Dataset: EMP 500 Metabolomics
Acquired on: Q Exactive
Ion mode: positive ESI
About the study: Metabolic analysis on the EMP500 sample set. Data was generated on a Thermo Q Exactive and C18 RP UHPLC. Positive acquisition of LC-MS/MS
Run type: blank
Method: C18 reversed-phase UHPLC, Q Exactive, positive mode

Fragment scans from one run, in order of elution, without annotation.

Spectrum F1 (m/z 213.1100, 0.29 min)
HIGH, > 50 %: 128.9507 146.9616 149.9407 213.1127
MID, 15–50 %: 82.9451 84.9597 88.0758 113.9638 131.9298 131.9742 149.9611 172.9430 190.9538 190.9959
LOW, ≤ 15 %: 73.9452 83.0858 88.9684 89.0596 90.9030 95.0856 105.9348 114.9710 123.9454 130.9675 167.9721 176.9809 195.9585 199.9964

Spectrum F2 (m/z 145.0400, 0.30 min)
HIGH, > 50 %: 84.9598
MID, 15–50 %: 102.9703 122.0193
LOW, ≤ 15 %: 56.9653 72.9374 85.9632 90.9477 97.0076 100.1121 113.9638 116.9724 118.9675 120.9809 121.9663 128.9508 131.9744

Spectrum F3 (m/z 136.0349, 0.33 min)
HIGH, > 50 %: 122.0193
MID, 15–50 %: 113.0190 136.0351
LOW, ≤ 15 %: 73.0288 84.9599 90.9477 91.0543 97.0077 99.0033 102.9702 104.0086 105.0034 111.0235 119.0191

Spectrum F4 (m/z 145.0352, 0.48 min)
HIGH, > 50 %: 84.9598 122.0192
MID, 15–50 %: 102.9703
LOW, ≤ 15 %: 56.9652 62.0604 85.0285 85.9632 97.0077 99.0442 100.1121 120.9808 121.9663

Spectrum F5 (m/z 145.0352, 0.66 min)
HIGH, > 50 %: 84.9598 122.0193
MID, 15–50 %: 102.9703
LOW, ≤ 15 %: 56.9653 85.0285 85.9631 97.0077 99.0441 100.1121 120.9809 121.9662

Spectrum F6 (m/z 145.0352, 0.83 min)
HIGH, > 50 %: 84.9598 122.0193
MID, 15–50 %: 102.9702
LOW, ≤ 15 %: 56.9653 85.0285 85.9631 97.0077 99.0441 100.1122 120.9808 121.9663

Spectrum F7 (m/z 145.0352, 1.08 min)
HIGH, > 50 %: 84.9598 122.0193
MID, 15–50 %: 102.9703
LOW, ≤ 15 %: 56.9652 85.0284 85.9632 97.0078 99.0441 100.1121 120.9809 121.9663

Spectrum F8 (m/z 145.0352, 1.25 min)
HIGH, > 50 %: 84.9598 122.0193
MID, 15–50 %: 102.9703
LOW, ≤ 15 %: 56.9653 85.0284 85.9631 97.0077 99.0441 100.1119 120.9809 121.9663

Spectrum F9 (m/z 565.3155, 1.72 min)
HIGH, > 50 %: 102.0914 485.3571
MID, 15–50 %: 565.3159
LOW, ≤ 15 %: 84.0811 198.1528 257.3161 261.0287 302.1965 486.3632

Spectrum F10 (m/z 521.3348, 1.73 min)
HIGH, > 50 %: 102.0914 485.3591
LOW, ≤ 15 %: 123.1170 184.1706 275.7726 302.1956 447.4434 486.3619 507.1552

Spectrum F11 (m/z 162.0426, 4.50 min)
HIGH, > 50 %: 105.0337 121.0161 139.0267 162.0429
LOW, ≤ 15 %: 116.9657 121.0762 139.9827 143.9705

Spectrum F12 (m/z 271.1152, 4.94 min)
HIGH, > 50 %: 271.1141
LOW, ≤ 15 %: 68.9155 71.0860 75.0675 75.8876 80.9482 82.9452 117.8600

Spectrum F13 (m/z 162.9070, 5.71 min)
HIGH, > 50 %: 121.0162 139.0268
MID, 15–50 %: 122.0715
LOW, ≤ 15 %: 94.0651 105.0334 105.0693 121.0759 122.0836 122.0963 123.0788 135.0917 136.0866 140.0822 146.0705 162.9075

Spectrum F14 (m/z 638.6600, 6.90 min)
HIGH, > 50 %: 310.3092
MID, 15–50 %: 309.3250 327.3365 593.5985
LOW, ≤ 15 %: 174.0328 311.3118 388.8794

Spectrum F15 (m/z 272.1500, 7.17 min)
HIGH, > 50 %: 272.1499
MID, 15–50 %: 230.1410 231.1247
LOW, ≤ 15 %: 137.9842

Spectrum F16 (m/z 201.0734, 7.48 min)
HIGH, > 50 %: 201.0736
MID, 15–50 %: 128.1436
LOW, ≤ 15 %: 52.9246 56.0340 90.9766 185.8204

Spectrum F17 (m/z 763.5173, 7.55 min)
HIGH, > 50 %: 101.0710
MID, 15–50 %: 59.0608
LOW, ≤ 15 %: 60.0449

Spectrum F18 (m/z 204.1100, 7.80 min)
HIGH, > 50 %: 162.0428 204.1129
MID, 15–50 %: 90.9766 162.9975
LOW, ≤ 15 %: 53.0648 59.9067 64.9777 121.9663 130.1638 136.9602 138.0546 139.0272 145.0760 162.1030 162.9066 163.0484 163.0858 163.0979 182.0611 186.1029 187.0992

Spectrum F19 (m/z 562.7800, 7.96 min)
HIGH, > 50 %: 90.9767 158.9642
MID, 15–50 %: 226.9527
LOW, ≤ 15 %: 59.0901 64.9783

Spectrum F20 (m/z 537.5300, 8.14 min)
HIGH, > 50 %: 282.2784
MID, 15–50 %: 281.2950 299.3058
LOW, ≤ 15 %: 221.0076 283.2810 369.2560 527.0123 537.5370

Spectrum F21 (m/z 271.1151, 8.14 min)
HIGH, > 50 %: 271.1150
MID, 15–50 %: 230.1405
LOW, ≤ 15 %: 64.9779 93.0678 135.0035 148.0880 148.9892 162.9980 184.8899 231.1247 261.2975

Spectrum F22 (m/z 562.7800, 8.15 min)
HIGH, > 50 %: 90.9767
MID, 15–50 %: 158.9640
LOW, ≤ 15 %: 226.9523 530.8458

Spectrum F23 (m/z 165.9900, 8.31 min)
HIGH, > 50 %: 84.9598
MID, 15–50 %: 102.9703
LOW, ≤ 15 %: 115.9641 120.9809 124.0870 125.9863 142.9671 143.9969

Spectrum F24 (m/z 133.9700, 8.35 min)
HIGH, > 50 %: 90.0008 99.0060
MID, 15–50 %: 84.9598 89.0020 91.0006 98.0073 100.0058 119.9572
LOW, ≤ 15 %: 56.9653 72.9374 74.9378 80.9954 92.9485 101.0112 102.0106 102.9703 108.0113 110.0164 110.9592 113.9637 115.9641 117.9596 118.9595 120.9652 121.9567 131.9742

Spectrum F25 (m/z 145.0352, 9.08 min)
HIGH, > 50 %: 84.9598 122.0193
MID, 15–50 %: 102.9703 121.9662
LOW, ≤ 15 %: 56.9653 62.9294 85.0285 85.9632 97.0076 99.0442 100.1122 116.9723 118.9672 120.9809

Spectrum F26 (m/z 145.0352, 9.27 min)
HIGH, > 50 %: 84.9598 122.0192
MID, 15–50 %: 102.9702
LOW, ≤ 15 %: 56.9653 62.9294 85.0285 85.9633 97.0076 99.0441 100.1121 103.9559 118.9675 120.9809 121.9662

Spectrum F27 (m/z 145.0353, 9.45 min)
HIGH, > 50 %: 84.9599 122.0193
MID, 15–50 %: 102.9703
LOW, ≤ 15 %: 56.9653 62.9294 85.9631 97.0078 99.0442 100.1122 103.9557 118.9674 120.9809 121.9663 126.9721
